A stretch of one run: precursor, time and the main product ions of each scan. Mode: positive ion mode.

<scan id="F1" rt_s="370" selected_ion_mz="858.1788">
<mz>858.186 856.201 855.214 826.305 823.310 821.267 820.245 819.383 783.298 773.340 768.352 742.977 664.438 663.477 656.390 654.436 645.459 645.434 633.241 601.487 579.437 546.243 522.351 445.111 441.292 402.170 255.186 225.056</mz>
<abundance>999 228 308 265 204 216 197 228 216 191 191 204 216 358 210 290 204 216 191 216 197 185 197 197 271 216 234 228</abundance>
</scan>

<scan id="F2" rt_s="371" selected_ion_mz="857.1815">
<mz>857.189 855.645 855.204 853.140 819.297 798.602 763.398 757.357 741.334 689.481 657.418 655.372 622.500 587.488 549.426 518.893 489.441 446.120 442.310 425.937 395.029 391.806 372.099 361.229 299.055 257.168 196.068 193.082</mz>
<abundance>999 89 245 111 71 106 111 101 81 63 78 63 61 76 89 68 76 78 96 83 61 61 121 63 81 68 68 71</abundance>
</scan>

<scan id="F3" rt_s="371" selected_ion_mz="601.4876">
<mz>601.483 599.463 599.340 599.289 598.450 581.464 559.291 558.160 410.231 328.304 321.245 319.223 303.230 301.273 299.259 281.247 265.254 264.237 263.240 263.225 246.973 245.225 218.093 181.155 165.165 155.146 151.150 144.111</mz>
<abundance>944 999 49 49 87 58 42 45 53 53 184 46 47 57 211 94 54 42 45 44 54 46 43 41 40 47 49 46</abundance>
</scan>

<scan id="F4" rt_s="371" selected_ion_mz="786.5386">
<mz>786.539 784.199 779.184 771.446 741.375 737.409 711.359 677.359 670.411 663.466 621.509 620.486 619.487 617.468 616.464 486.841 451.083 451.062 447.936 339.246 317.200 244.169 220.172 219.175 218.931 217.164 186.123 117.089</mz>
<abundance>602 106 62 69 80 60 64 58 109 58 60 229 999 91 80 65 60 60 73 129 58 58 55 240 67 62 60 84</abundance>
</scan>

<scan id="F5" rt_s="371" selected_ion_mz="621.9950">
<mz>620.494 619.492 558.019 541.011 540.004 477.987 475.991 455.990 415.981 393.969 373.960 340.256 339.251 331.952</mz>
<abundance>486 999 75 41 189 75 27 28 29 46 34 109 437 40</abundance>
</scan>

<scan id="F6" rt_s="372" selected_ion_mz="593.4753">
<mz>593.477 591.461 591.384 590.508 590.449 590.378 575.505 559.468 549.355 547.348 529.333 511.339 458.870 395.247 340.255 339.251 338.236 337.232 327.332 319.227 317.206 299.254 295.226 279.240 263.235 245.222 241.060 239.092</mz>
<abundance>999 727 51 26 40 31 24 40 24 27 33 24 20 23 67 148 29 170 23 34 86 34 20 31 40 28 24 22</abundance>
</scan>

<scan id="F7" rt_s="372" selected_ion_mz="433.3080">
<mz>433.302 431.346 431.242 417.373 417.233 408.662 283.088 281.106 267.090 251.079 248.027 247.010 229.000 216.012 214.988 213.006 199.988 198.016 197.017 196.001 194.997 180.999 179.000 164.985 158.956 133.066 95.087 80.950</mz>
<abundance>999 75 120 77 85 60 117 190 122 60 103 265 117 66 162 213 79 186 145 66 120 62 361 124 58 85 60 134</abundance>
</scan>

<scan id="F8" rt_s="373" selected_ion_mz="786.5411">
<mz>785.026 784.186 783.182 747.098 737.296 704.266 671.501 670.280 647.467 643.438 641.474 621.439 620.495 619.496 619.327 617.474 615.457 615.397 599.456 560.513 505.353 362.075 340.248 339.251 284.812 219.177 124.088 107.967</mz>
<abundance>63 72 64 57 45 54 46 46 54 64 73 93 316 999 45 66 97 57 45 48 69 73 61 177 54 109 43 66</abundance>
</scan>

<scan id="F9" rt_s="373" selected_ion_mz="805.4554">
<mz>802.298 788.461 779.039 767.326 763.593 709.429 671.655 670.470 663.467 641.464 630.398 616.373 583.258 530.062 474.181 356.180 338.761 300.145 299.139 293.210 285.118 278.061 273.194 245.957 225.039 223.205 189.014 107.967</mz>
<abundance>108 281 140 121 124 114 124 137 108 245 144 121 160 137 118 114 147 183 999 124 124 114 134 101 121 111 104 131</abundance>
</scan>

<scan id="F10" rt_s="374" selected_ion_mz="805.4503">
<mz>805.445 803.581 801.519 789.456 788.461 787.453 763.378 759.357 733.372 695.380 683.951 665.539 664.443 664.374 643.413 641.471 635.441 519.309 432.360 331.965 300.138 299.138 285.126 247.172 215.148 175.105 152.113 117.094</mz>
<abundance>195 124 234 202 221 202 182 120 133 114 114 127 127 124 254 257 130 124 120 133 130 999 156 130 111 143 120 133</abundance>
</scan>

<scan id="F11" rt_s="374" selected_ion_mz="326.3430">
<mz>326.344 307.688 284.945 282.900 277.224 277.020 261.895 238.877 209.042 185.975 185.155 178.098 158.967 125.020 97.102</mz>
<abundance>999 68 115 53 70 93 98 70 73 88 58 80 85 93 100</abundance>
</scan>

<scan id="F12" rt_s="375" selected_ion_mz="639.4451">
<mz>639.453 637.530 637.482 637.431 637.386 637.332 623.463 611.467 604.435 603.434 601.431 588.546 585.525 559.468 513.394 491.337 362.225 361.228 342.142 341.281 341.221 281.804 247.902 247.085 237.110 190.973 186.982 173.055</mz>
<abundance>789 159 162 199 192 144 166 133 490 999 166 114 129 125 114 122 184 335 114 151 188 111 192 125 122 184 140 125</abundance>
</scan>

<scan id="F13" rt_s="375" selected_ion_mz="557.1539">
<mz>557.157 555.471 555.210 554.270 551.993 541.481 541.184 537.484 518.458 501.473 475.396 472.761 457.364 413.295 373.099 372.130 371.911 363.296 345.789 281.241 269.238 265.073 250.216 249.183 237.222 194.198 171.125 139.147</mz>
<abundance>999 94 76 85 67 76 67 112 186 81 67 114 72 67 67 85 83 85 74 67 76 78 69 81 92 132 69 83</abundance>
</scan>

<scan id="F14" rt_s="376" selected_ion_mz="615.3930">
<mz>615.386 613.490 613.439 613.392 613.239 612.427 612.034 559.518 535.460 531.288 466.416 340.257 339.828 339.249 339.174 337.234 337.169 335.227 335.148 319.230 314.149 299.177 280.244 267.122 170.994 165.128 165.055 115.970</mz>
<abundance>165 281 482 170 178 161 170 214 161 156 174 277 156 999 192 531 629 192 156 334 170 152 156 152 196 219 178 201</abundance>
</scan>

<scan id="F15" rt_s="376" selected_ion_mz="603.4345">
<mz>601.532 601.480 601.312 600.472 568.134 558.435 537.143 467.134 453.244 420.721 375.332 324.208 311.235 301.260 300.258 297.209 281.246 281.228 269.182 195.097 193.163 191.142 184.888 179.997 178.999 176.151 162.906 153.129</mz>
<abundance>130 999 92 177 70 101 72 74 88 72 78 160 88 82 199 103 95 86 82 95 72 88 70 105 66 68 84 88</abundance>
</scan>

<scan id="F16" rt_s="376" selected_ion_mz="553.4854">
<mz>551.632 551.360 550.632 536.465 535.480 521.448 518.461 517.457 501.463 499.448 490.473 489.468 441.324 405.306 373.099 331.335 323.978 299.305 299.055 282.281 263.235 257.073 237.226 223.070 163.148 155.010 123.114 121.063</mz>
<abundance>409 80 999 53 99 36 169 292 70 113 48 285 48 36 77 49 36 37 39 49 82 36 36 39 36 39 41 48</abundance>
</scan>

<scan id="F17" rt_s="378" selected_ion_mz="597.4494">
<mz>595.495 595.424 594.479 577.478 510.912 321.243 320.230 319.222 318.213 317.209 301.217 300.262 299.262 297.250 289.255 282.250 281.249 280.239 271.199 268.779 265.254 263.255 221.224 197.078 165.170 151.109 125.135 98.108</mz>
<abundance>469 381 223 223 162 560 159 246 206 604 611 162 263 260 165 196 999 223 138 128 149 138 149 122 132 122 145 138</abundance>
</scan>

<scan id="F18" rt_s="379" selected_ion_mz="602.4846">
<mz>602.482 600.462 599.465 583.477 582.510 562.394 483.380 481.367 459.378 387.239 365.934 325.219 321.236 301.219 299.254 297.253 282.257 282.132 281.254 268.922 267.066 245.224 225.181 213.009 211.996 161.142 153.166 153.052</mz>
<abundance>999 452 901 90 88 80 90 88 110 110 90 108 236 98 279 83 176 105 138 80 95 100 138 148 88 90 78 85</abundance>
</scan>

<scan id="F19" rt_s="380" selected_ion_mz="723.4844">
<mz>721.529 721.467 720.628 687.432 686.436 685.436 685.246 671.100 665.443 664.460 663.458 662.432 623.420 608.393 607.400 551.334 549.099 540.431 496.263 495.264 487.821 455.512 439.209 340.782 330.978 311.216 197.979 170.994</mz>
<abundance>20 26 19 47 370 999 25 19 17 44 155 16 15 32 62 45 20 15 39 67 19 15 33 18 15 22 17 21</abundance>
</scan>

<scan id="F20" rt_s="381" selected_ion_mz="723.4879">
<mz>721.607 721.516 688.449 687.450 686.441 685.436 684.295 665.452 664.517 664.451 663.453 663.326 608.398 607.386 553.363 553.329 552.332 551.327 517.340 508.259 496.265 495.268 451.910 440.216 439.204 423.989 399.049 333.176</mz>
<abundance>13 12 10 28 214 999 10 18 16 38 109 13 30 75 13 11 43 46 12 12 28 23 12 13 33 17 13 11</abundance>
</scan>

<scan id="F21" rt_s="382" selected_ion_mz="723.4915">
<mz>721.481 705.451 703.443 687.435 686.441 686.384 685.437 685.334 685.197 684.450 665.453 665.374 664.457 663.450 609.407 608.392 607.391 551.330 495.258 439.205 383.145 351.161</mz>
<abundance>11 11 14 25 240 13 999 14 11 10 26 16 84 147 18 40 57 41 25 27 10 15</abundance>
</scan>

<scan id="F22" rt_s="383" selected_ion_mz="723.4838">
<mz>721.420 703.445 687.444 686.441 686.339 685.435 685.293 665.473 664.462 663.456 643.885 608.384 607.390 552.329 551.327 499.274 496.265 495.263 486.347 439.201 419.330 383.141</mz>
<abundance>11 21 58 284 10 999 22 16 54 152 11 11 65 22 35 10 21 34 22 30 10 30</abundance>
</scan>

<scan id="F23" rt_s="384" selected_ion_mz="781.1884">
<mz>781.189 743.189 663.447 505.091 504.116 503.105 448.121 446.122 445.129 431.093 430.085 429.086 374.101 373.102 372.104 371.095 357.068 356.071 355.071 343.228 301.061 300.081 299.063 285.011 281.055 267.003 223.064 169.050</mz>
<abundance>999 19 22 26 23 25 23 52 23 26 31 27 25 69 114 94 71 60 61 20 40 27 44 21 22 38 44 19</abundance>
</scan>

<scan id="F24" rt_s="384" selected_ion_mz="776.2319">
<mz>503.106 447.118 446.124 445.120 431.086 430.086 429.092 374.093 373.094 372.102 371.101 359.029 357.067 356.071 355.072 341.026 300.062 299.061 297.084 285.010 283.042 281.050 267.000 225.045 224.061 223.062 207.034 147.068</mz>
<abundance>141 83 219 391 126 130 290 103 340 239 999 281 116 224 875 98 101 354 211 90 84 153 187 94 87 400 155 97</abundance>
</scan>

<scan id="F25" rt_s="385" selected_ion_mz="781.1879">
<mz>781.188 505.106 504.108 447.118 446.125 445.125 432.078 431.086 430.084 429.091 374.095 373.101 372.103 371.102 359.027 358.066 357.071 356.071 355.070 301.058 300.064 299.062 298.081 297.080 285.011 225.060 224.064 223.063</mz>
<abundance>999 16 21 26 44 21 15 33 19 32 21 65 105 77 25 22 63 60 69 17 26 26 18 28 14 19 23 23</abundance>
</scan>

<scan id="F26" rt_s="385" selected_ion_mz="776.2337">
<mz>504.118 503.112 447.124 446.123 445.122 431.090 430.088 429.090 373.098 372.102 371.101 360.027 359.027 357.072 356.070 355.069 341.017 300.065 299.064 297.084 285.013 283.049 282.053 281.051 266.999 239.095 225.042 223.064</mz>
<abundance>74 157 89 182 331 98 151 293 251 332 999 73 272 150 410 867 86 125 335 195 92 57 62 159 55 64 140 273</abundance>
</scan>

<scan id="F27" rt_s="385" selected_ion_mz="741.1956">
<mz>505.107 504.105 503.105 431.090 430.098 429.091 417.036 416.032 415.037 360.028 359.030 356.066 355.073 344.971 341.020 301.062 300.064 299.063 285.010 282.051 281.050 267.000 239.095 225.043 221.084 167.058 149.047 147.065</mz>
<abundance>112 207 229 145 93 341 97 166 264 241 342 126 333 79 141 158 272 999 88 83 306 95 280 191 142 70 89 118</abundance>
</scan>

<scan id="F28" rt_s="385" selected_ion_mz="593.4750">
<mz>593.475 591.492 591.402 591.267 590.458 581.380 560.983 553.352 510.272 497.284 475.301 427.030 419.231 406.775 340.258 339.251 321.238 317.207 279.238 265.214 264.977 263.236 258.118 229.171 227.027 137.135 137.056 123.115</mz>
<abundance>999 22 22 20 22 27 24 20 21 51 35 22 20 20 26 133 29 140 28 24 27 32 29 20 21 24 22 22</abundance>
</scan>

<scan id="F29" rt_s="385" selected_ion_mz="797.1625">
<mz>797.161 795.548 795.234 794.020 793.322 780.331 705.415 680.042 663.443 632.068 627.449 625.424 623.465 604.815 536.918 509.396 504.105 486.701 399.970 369.039 343.214 341.202 299.066 239.093 206.138 156.954 137.111 80.950</mz>
<abundance>999 107 73 73 73 64 66 61 68 61 143 70 57 102 82 59 70 68 68 68 61 75 61 59 77 64 73 61</abundance>
</scan>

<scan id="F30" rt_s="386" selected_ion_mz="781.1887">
<mz>781.189 505.107 448.120 447.118 446.119 445.120 431.088 430.090 429.092 374.102 373.101 372.103 371.102 360.026 359.031 357.068 356.073 355.070 342.018 301.056 300.064 299.063 298.080 297.083 285.008 281.049 224.064 223.064</mz>
<abundance>999 26 19 40 37 35 28 24 18 15 87 70 99 14 18 49 62 63 17 18 24 37 19 28 14 17 21 56</abundance>
</scan>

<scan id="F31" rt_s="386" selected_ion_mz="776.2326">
<mz>504.110 503.109 447.116 446.121 445.121 431.088 430.089 429.091 373.099 372.104 371.101 360.029 359.029 357.069 356.072 355.070 342.019 341.016 300.063 299.062 298.083 297.086 285.009 281.051 266.999 225.045 224.066 223.064</mz>
<abundance>77 171 72 184 401 88 161 316 250 371 999 84 239 198 262 913 64 134 135 394 87 128 119 156 131 108 74 288</abundance>
</scan>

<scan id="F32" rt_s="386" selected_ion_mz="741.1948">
<mz>685.451 505.087 504.111 503.110 431.085 430.090 429.089 416.038 415.034 369.128 361.024 360.031 359.030 355.070 344.974 341.016 301.062 300.063 299.061 285.007 282.048 281.050 239.091 225.043 221.086 207.032 167.059 149.045</mz>
<abundance>82 118 243 430 82 183 445 74 300 66 190 101 373 319 77 211 141 269 999 75 73 356 213 237 155 118 87 189</abundance>
</scan>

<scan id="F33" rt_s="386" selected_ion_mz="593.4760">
<mz>593.475 591.462 577.548 559.460 547.777 531.972 498.297 442.235 435.342 429.366 360.372 349.190 343.227 341.209 340.254 339.249 322.246 321.239 317.207 280.241 279.237 263.239 195.173 170.128 169.125 142.936 131.945 80.948</mz>
<abundance>999 40 15 27 22 14 20 19 17 14 17 14 14 15 64 174 14 59 86 17 14 24 15 15 14 21 17 23</abundance>
</scan>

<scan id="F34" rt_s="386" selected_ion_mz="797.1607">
<mz>797.158 759.338 749.334 742.757 716.323 666.831 653.602 646.516 645.458 633.884 625.411 604.867 587.486 567.324 511.948 503.116 495.156 494.971 458.690 384.306 359.058 327.150 307.982 221.105 215.037 194.997 188.775 130.105</mz>
<abundance>999 96 82 110 96 90 73 141 90 71 119 90 85 102 71 73 87 71 90 90 93 130 150 102 110 127 110 138</abundance>
</scan>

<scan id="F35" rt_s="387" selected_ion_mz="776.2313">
<mz>519.137 504.109 503.103 447.116 446.121 445.119 430.090 429.087 415.035 373.096 372.100 371.103 361.027 359.027 357.069 356.070 355.071 341.018 300.061 299.062 297.083 285.009 281.053 266.997 225.043 223.065 167.058 149.047</mz>
<abundance>58 102 138 149 160 479 109 318 68 114 252 999 57 117 166 233 668 123 107 268 263 75 155 89 112 320 88 67</abundance>
</scan>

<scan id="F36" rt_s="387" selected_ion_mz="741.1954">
<mz>697.385 686.451 623.458 516.133 505.104 504.115 503.113 431.116 431.090 430.090 429.088 417.049 416.039 415.040 361.025 359.025 355.069 342.017 327.957 318.255 301.060 300.061 299.063 281.051 239.089 225.056 168.897 149.045</mz>
<abundance>118 112 139 96 145 311 357 93 112 120 310 120 118 158 154 108 216 135 112 106 197 191 999 569 170 110 110 123</abundance>
</scan>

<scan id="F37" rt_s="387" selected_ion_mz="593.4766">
<mz>593.481 591.462 590.458 559.366 511.355 477.372 475.296 433.237 409.179 339.245 328.349 325.140 321.244 317.206 310.316 299.259 295.225 295.153 281.244 279.230 271.954 264.845 261.218 251.050 180.049 175.150 161.135 139.110</mz>
<abundance>999 58 46 43 38 41 42 51 39 137 44 42 153 101 50 63 41 38 65 44 43 42 38 46 38 49 46 37</abundance>
</scan>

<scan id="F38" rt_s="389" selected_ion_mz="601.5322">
<mz>601.530 599.462 597.647 557.493 534.962 523.707 461.404 365.172 341.785 339.160 321.239 319.215 318.216 317.208 313.268 303.164 302.223 295.899 284.081 276.807 274.125 249.874 236.987 204.083 164.996 147.117 140.071 134.107</mz>
<abundance>999 380 93 123 93 123 102 99 105 99 458 90 266 260 93 108 90 132 96 96 120 111 117 90 126 114 90 141</abundance>
</scan>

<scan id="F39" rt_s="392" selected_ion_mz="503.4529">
<mz>503.451 501.381 501.002 500.435 460.159 414.821 384.279 381.095 374.080 321.200 305.228 289.915 257.122 247.854 242.851 238.109 221.040 198.861 191.030 189.003 175.955 174.957 163.001 149.097 139.074 98.921 82.945 80.949</mz>
<abundance>999 95 57 71 71 55 61 111 54 83 69 63 57 59 61 65 59 71 89 57 63 61 85 67 67 59 77 200</abundance>
</scan>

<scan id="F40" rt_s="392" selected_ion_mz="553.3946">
<mz>553.396 551.632 551.532 551.378 550.629 550.564 533.981 530.778 517.468 513.342 489.470 437.196 401.335 341.179 337.132 324.843 315.175 285.005 283.263 255.237 254.219 239.126 181.993 177.887 158.966 151.146 111.118 96.065</mz>
<abundance>61 492 34 54 999 39 34 41 49 31 62 36 46 42 32 32 35 40 41 39 32 44 31 34 42 36 33 40</abundance>
</scan>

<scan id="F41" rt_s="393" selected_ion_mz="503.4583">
<mz>501.373 484.359 441.805 437.183 418.819 403.428 358.201 337.166 336.985 335.208 334.808 319.123 307.958 281.849 269.135 258.781 256.828 242.847 234.131 217.950 190.048 174.997 171.150 153.005 134.025 123.115 97.099 80.950</mz>
<abundance>999 250 304 250 467 228 380 250 413 217 293 228 282 326 228 250 391 315 326 326 250 239 304 641 315 402 456 347</abundance>
</scan>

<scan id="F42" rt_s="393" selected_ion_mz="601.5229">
<mz>601.527 599.471 599.397 598.877 598.453 598.314 567.461 557.493 545.445 459.349 438.194 434.911 434.841 421.818 395.953 367.157 323.246 321.234 319.225 318.211 317.209 304.240 303.230 299.083 279.110 198.863 194.992 136.051</mz>
<abundance>999 275 100 70 87 73 102 87 97 136 87 70 78 78 75 78 78 92 136 112 117 175 119 85 85 131 90 70</abundance>
</scan>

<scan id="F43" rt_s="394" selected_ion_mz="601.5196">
<mz>599.523 599.463 599.418 598.594 598.453 597.488 581.028 562.945 560.919 543.455 437.191 377.314 364.325 322.245 322.054 317.211 312.287 303.222 297.122 284.267 279.025 207.178 197.152 180.979 178.903 178.061 128.150 82.947</mz>
<abundance>999 685 851 647 851 574 592 611 592 759 722 647 555 574 592 888 537 833 537 592 592 611 611 759 518 647 574 555</abundance>
</scan>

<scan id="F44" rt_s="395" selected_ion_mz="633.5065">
<mz>633.505 631.495 631.182 599.532 599.474 598.452 597.452 596.436 589.390 585.544 562.167 549.957 542.357 450.997 400.985 381.260 354.279 353.265 353.162 347.148 339.247 337.166 325.960 304.814 302.831 228.038 187.026 179.982</mz>
<abundance>999 101 91 88 133 101 192 182 91 88 107 91 85 94 98 91 120 104 98 107 107 228 88 94 91 98 98 117</abundance>
</scan>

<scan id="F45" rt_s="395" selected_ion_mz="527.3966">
<mz>527.402 525.630 525.521 525.427 524.390 513.982 507.424 497.230 489.488 468.174 443.896 434.985 418.916 411.194 404.916 401.228 312.930 312.848 306.926 257.103 233.232 219.206 216.925 196.876 191.895 190.888 187.997 80.949</mz>
<abundance>999 157 96 588 65 75 127 192 123 123 62 178 79 72 82 72 68 65 75 86 96 92 116 116 72 123 86 55</abundance>
</scan>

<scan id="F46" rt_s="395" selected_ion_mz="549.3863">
<mz>549.386 547.463 547.346 533.454 531.362 509.025 499.382 489.464 487.502 430.728 382.307 363.365 347.224 342.875 327.873 322.920 311.307 307.140 296.280 282.037 258.148 254.820 253.252 214.838 196.865 192.904 115.966 107.967</mz>
<abundance>999 254 182 136 132 141 127 118 145 118 186 127 136 186 145 132 150 145 118 150 123 159 177 159 118 182 186 127</abundance>
</scan>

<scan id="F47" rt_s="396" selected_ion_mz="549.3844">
<mz>549.380 547.513 547.471 547.429 547.400 547.346 502.071 495.224 489.286 487.351 468.827 433.256 417.997 396.999 354.268 320.332 302.937 295.226 288.955 287.144 268.212 254.825 243.939 231.970 219.091 148.982 107.965 95.080</mz>
<abundance>999 199 530 387 316 219 178 143 163 143 219 158 143 209 143 235 189 311 143 240 143 148 184 178 219 209 184 138</abundance>
</scan>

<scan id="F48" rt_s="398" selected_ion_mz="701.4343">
<mz>701.433 661.986 660.158 658.977 642.458 475.029 463.351 449.364 449.107 439.303 436.430 404.960 397.324 391.358 360.724 357.060 356.074 349.931 330.993 323.128 299.972 286.022 258.806 227.100 224.031 206.915 196.859 136.080</mz>
<abundance>999 93 93 93 127 136 91 119 99 201 102 96 91 110 99 173 110 113 144 93 96 125 91 116 119 181 119 108</abundance>
</scan>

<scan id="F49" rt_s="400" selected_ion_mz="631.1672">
<mz>631.168 629.487 629.435 628.504 597.949 506.092 483.725 456.916 447.090 423.269 404.972 375.100 355.198 331.866 331.101 317.199 315.146 299.118 223.064 207.030 180.985 169.084 162.993 139.073 133.977 124.087 120.005 107.966</mz>
<abundance>999 121 109 103 125 103 106 90 100 109 90 121 125 90 140 128 112 115 212 152 134 115 103 87 90 103 103 202</abundance>
</scan>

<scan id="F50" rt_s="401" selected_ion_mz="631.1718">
<mz>631.172 629.458 598.464 590.953 577.504 536.647 532.864 433.012 397.316 387.136 386.372 384.696 373.100 371.092 357.063 355.078 337.147 297.087 274.084 273.140 258.810 241.079 231.050 226.953 211.029 206.899 188.862 80.950</mz>
<abundance>999 109 101 64 69 71 84 69 75 66 92 81 208 109 69 109 96 75 92 71 107 86 77 75 81 73 64 133</abundance>
</scan>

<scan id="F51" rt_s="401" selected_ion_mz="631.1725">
<mz>631.177 629.547 629.466 629.364 629.309 628.428 617.395 599.464 575.640 571.317 458.762 447.129 442.986 406.778 372.100 361.024 341.196 337.160 264.901 252.150 223.065 216.925 207.031 189.019 138.909 134.971 89.119 80.950</mz>
<abundance>999 69 77 57 53 57 54 84 87 50 53 128 50 53 135 51 51 56 60 48 68 60 74 62 60 48 56 50</abundance>
</scan>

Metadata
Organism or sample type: Homo sapiens
Acquired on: maXis
Study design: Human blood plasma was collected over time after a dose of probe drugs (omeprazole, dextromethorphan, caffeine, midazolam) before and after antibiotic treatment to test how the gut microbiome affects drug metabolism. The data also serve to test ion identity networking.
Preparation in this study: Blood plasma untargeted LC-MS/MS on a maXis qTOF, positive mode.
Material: blood plasma
Time: 060 min after dosing
Method: LC-MS/MS positive mode maXis
Clinical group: before antibiotics
Treatment: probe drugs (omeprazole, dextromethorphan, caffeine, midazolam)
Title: INN - Drug Metabolism Blood
Tags: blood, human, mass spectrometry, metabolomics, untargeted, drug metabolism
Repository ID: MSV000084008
